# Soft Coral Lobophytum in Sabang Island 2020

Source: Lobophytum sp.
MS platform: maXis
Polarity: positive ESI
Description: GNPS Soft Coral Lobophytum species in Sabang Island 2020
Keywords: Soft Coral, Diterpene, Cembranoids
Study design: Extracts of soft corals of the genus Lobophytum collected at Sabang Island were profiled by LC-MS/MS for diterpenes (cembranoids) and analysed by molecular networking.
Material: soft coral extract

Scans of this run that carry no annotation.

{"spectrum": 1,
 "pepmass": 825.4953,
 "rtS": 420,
 "Mz": [339.1833,449.2617,465.2550,467.2731,468.2726,507.2684,508.2722,509.2800,543.2852,765.4720,766.4774,767.4819,823.4802,825.4943],
 "rel": [9,12,6,23,8,71,28,6,6,62,25,7,66,100]}

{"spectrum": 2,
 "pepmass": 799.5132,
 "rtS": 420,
 "Mz": [135.0898,147.0910,175.1284,217.1760,467.2713,468.2771,469.2807,517.2928,689.4557,721.4800,722.4814,739.4652,781.4972,797.5018],
 "rel": [20,10,10,14,46,27,10,15,11,21,12,10,16,100]}

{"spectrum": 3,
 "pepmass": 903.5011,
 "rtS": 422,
 "Mz": [321.1723,517.2739,518.2732,528.3092,569.3087,570.3149,840.4921,841.4883,843.5046,844.5003,889.5366,899.4867,900.5007,901.5100],
 "rel": [8,20,10,8,13,9,10,11,36,31,7,7,13,100]}

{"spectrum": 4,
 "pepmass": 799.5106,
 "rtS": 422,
 "Mz": [109.0710,133.0738,135.0900,147.0905,467.2708,468.2770,485.2634,517.2910,689.4625,721.4841,722.4841,781.5063,797.4990,799.5108],
 "rel": [11,12,22,13,42,25,13,11,14,20,16,18,100,21]}

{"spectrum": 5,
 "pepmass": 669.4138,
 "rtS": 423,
 "Mz": [184.0495,339.1823,340.1854,352.1905,353.1985,354.2031,355.1776,355.2111,622.0278,625.4179,651.4008,652.3986,667.4020,669.4135],
 "rel": [2,29,6,1,41,10,2,3,1,1,4,1,2,100]}

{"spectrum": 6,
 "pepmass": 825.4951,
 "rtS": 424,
 "Mz": [339.1833,447.2452,449.2593,467.2732,468.2744,507.2684,508.2695,509.2818,543.2929,765.4743,766.4763,767.4777,823.4803,825.4942],
 "rel": [7,3,4,9,4,31,10,6,3,33,19,5,100,80]}

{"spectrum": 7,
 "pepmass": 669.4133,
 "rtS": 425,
 "Mz": [339.1834,340.1854,341.1947,353.1989,353.2557,354.2027,355.2033,625.4178,626.4198,651.4023,667.4036,669.4133],
 "rel": [24,6,2,52,1,13,2,2,1,2,2,100]}

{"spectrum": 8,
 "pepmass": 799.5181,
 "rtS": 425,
 "Mz": [135.0898,147.0912,175.0544,353.1988,449.2590,467.2737,468.2738,517.2879,690.4596,707.4688,721.4849,722.4846,765.4716,797.4962],
 "rel": [9,6,7,8,8,59,18,8,6,7,7,7,6,100]}

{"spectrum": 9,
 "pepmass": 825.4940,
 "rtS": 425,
 "Mz": [339.1819,447.2477,449.2610,467.2726,468.2736,507.2689,508.2726,509.2835,510.2898,765.4728,766.4785,767.4785,823.4807,825.4940],
 "rel": [6,3,9,8,4,14,6,7,3,48,29,8,55,100]}

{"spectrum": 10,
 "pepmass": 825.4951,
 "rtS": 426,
 "Mz": [339.1828,449.2611,450.2652,467.2701,507.2690,508.2733,509.2856,510.2895,763.4605,765.4743,766.4757,767.4823,823.4799,825.4952],
 "rel": [6,8,3,4,14,5,9,6,3,54,25,6,55,100]}

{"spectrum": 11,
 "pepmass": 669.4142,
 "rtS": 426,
 "Mz": [339.1831,340.1868,341.1902,352.1954,353.1993,354.2038,355.1785,356.2122,367.1867,625.4214,627.4225,651.4009,667.4034,669.4139],
 "rel": [19,4,2,3,40,12,3,2,2,3,1,3,2,100]}

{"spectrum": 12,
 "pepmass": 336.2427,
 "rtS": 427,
 "Mz": [150.0662,152.0788,195.0684,196.0749,224.1101,225.1129,336.2424],
 "rel": [4,3,9,2,100,12,45]}

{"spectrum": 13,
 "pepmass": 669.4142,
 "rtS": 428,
 "Mz": [133.0753,337.1638,339.1833,340.1896,351.1867,352.1889,353.1984,354.2053,355.1785,355.2111,356.1874,651.4016,667.4001,669.4129],
 "rel": [3,2,18,5,2,2,38,16,5,6,5,2,4,100]}

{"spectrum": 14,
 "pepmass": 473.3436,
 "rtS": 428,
 "Mz": [68.9967,71.0474,85.0677,86.0705,96.9966,103.0080,115.0090,119.0560,128.1149,145.0240,157.0244,183.0413,412.2761,471.3217],
 "rel": [42,13,34,8,100,36,9,9,8,52,16,10,32,25]}

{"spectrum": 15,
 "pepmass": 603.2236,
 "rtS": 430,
 "Mz": [483.2115,498.2018,499.2080,500.2126,501.2177,520.2067,525.1898,526.1943,527.2050,528.2081,529.1924,543.1995,544.2053,603.2222],
 "rel": [9,60,64,25,7,8,7,11,78,31,10,11,13,100]}

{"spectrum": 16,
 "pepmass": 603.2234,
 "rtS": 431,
 "Mz": [483.2114,498.2021,499.2070,500.2137,501.2217,520.2071,526.1955,527.2046,528.2086,529.2031,543.2000,544.2064,545.2119,603.2231],
 "rel": [8,68,80,35,10,9,10,83,34,14,13,13,8,100]}

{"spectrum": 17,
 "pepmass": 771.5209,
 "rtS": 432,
 "Mz": [109.0704,135.0880,175.0522,467.2729,485.2838,486.2862,487.2908,513.3382,753.5139,769.5002,771.5219],
 "rel": [2,3,3,5,100,38,8,3,2,5,100]}

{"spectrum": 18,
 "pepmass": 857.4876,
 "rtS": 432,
 "Mz": [353.1985,467.2731,489.2186,513.3381,525.2797,526.2855,527.2958,528.3028,529.3056,797.4650,798.4695,799.4746,855.4999,857.4872],
 "rel": [1,1,1,1,2,1,5,5,2,8,4,1,4,100]}

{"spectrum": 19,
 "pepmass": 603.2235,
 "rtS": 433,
 "Mz": [483.2096,498.2009,499.2086,500.2114,516.2150,520.2064,526.1952,527.2044,528.2094,529.1857,543.2006,544.2076,545.2131,603.2227],
 "rel": [8,63,64,29,7,13,9,78,32,16,12,17,9,100]}

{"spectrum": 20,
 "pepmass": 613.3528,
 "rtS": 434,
 "Mz": [121.0720,157.0766,169.0783,171.0942,173.1095,195.0962,209.1122,211.1289,225.1458,263.1281,319.1935,553.3298,554.3330,611.4131],
 "rel": [37,24,20,25,21,20,23,56,31,26,40,100,40,30]}

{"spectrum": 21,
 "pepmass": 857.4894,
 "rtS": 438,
 "Mz": [149.1023,465.2545,467.2753,525.2804,526.2852,527.2950,528.3010,529.3026,795.4891,797.4691,798.4758,799.4868,855.5025,857.4899],
 "rel": [2,3,6,20,7,11,7,3,2,12,7,2,33,100]}

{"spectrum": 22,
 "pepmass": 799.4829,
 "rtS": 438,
 "Mz": [175.0546,319.2150,353.1981,354.2018,449.2606,465.2583,466.2574,467.2705,468.2743,469.2866,470.2875,501.2209,796.4856,797.4949],
 "rel": [3,3,7,3,4,8,6,58,23,4,3,3,7,100]}

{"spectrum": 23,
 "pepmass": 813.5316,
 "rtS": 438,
 "Mz": [121.0732,175.0518,184.0515,353.1962,467.2749,483.2653,495.2732,527.2953,528.2988,529.3017,753.5117,810.4904,811.5114,813.5317],
 "rel": [2,3,2,2,4,3,3,51,13,4,4,3,22,100]}

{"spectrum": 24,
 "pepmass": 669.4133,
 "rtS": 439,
 "Mz": [205.0623,339.1825,340.1893,341.1924,352.1898,353.1996,354.2011,355.2094,357.1976,625.4202,651.4023,652.3986,667.3943,669.4138],
 "rel": [1,23,7,4,4,47,9,2,1,2,4,1,3,100]}

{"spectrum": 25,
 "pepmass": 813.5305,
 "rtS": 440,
 "Mz": [107.0554,135.0881,184.0523,467.2739,483.2644,495.2668,527.2931,528.2999,529.2989,753.5162,754.5113,810.4924,811.5075,813.5331],
 "rel": [3,3,4,7,4,3,39,15,4,7,5,10,23,100]}

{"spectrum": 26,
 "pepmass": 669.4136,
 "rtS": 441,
 "Mz": [299.1515,338.1731,339.1818,340.1836,341.1967,353.1987,354.2041,355.2065,622.0304,625.4199,651.4048,652.4023,667.4000,669.4136],
 "rel": [1,1,12,3,2,29,9,2,1,1,2,1,3,100]}

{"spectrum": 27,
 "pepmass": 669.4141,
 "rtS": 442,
 "Mz": [219.0802,339.1826,340.1860,341.1949,353.2000,354.2046,355.2054,499.3554,607.4139,625.4236,651.4096,652.4095,667.3992,669.4135],
 "rel": [1,16,4,1,43,12,2,1,1,1,2,1,3,100]}

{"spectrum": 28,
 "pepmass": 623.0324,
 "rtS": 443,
 "Mz": [289.9299,331.9437,351.9498,393.9633,413.9709,415.9658,455.9825,457.9781,475.9889,477.9851,540.0040,541.0070,558.0144,623.0324],
 "rel": [6,8,6,18,12,10,17,6,20,31,82,10,26,100]}

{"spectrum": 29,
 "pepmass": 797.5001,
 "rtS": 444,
 "Mz": [319.2130,353.1991,354.2059,465.2581,466.2597,467.2724,468.2752,469.2801,499.3530,501.2210,794.5718,795.4835,797.4978],
 "rel": [3,9,2,7,2,59,17,5,1,2,1,5,100]}

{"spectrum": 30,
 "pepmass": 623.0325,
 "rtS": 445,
 "Mz": [289.9286,331.9431,351.9499,393.9628,413.9700,415.9666,455.9814,457.9782,475.9890,477.9838,540.0043,541.0079,558.0152,623.0319],
 "rel": [5,8,6,17,11,10,15,4,15,29,77,9,24,100]}
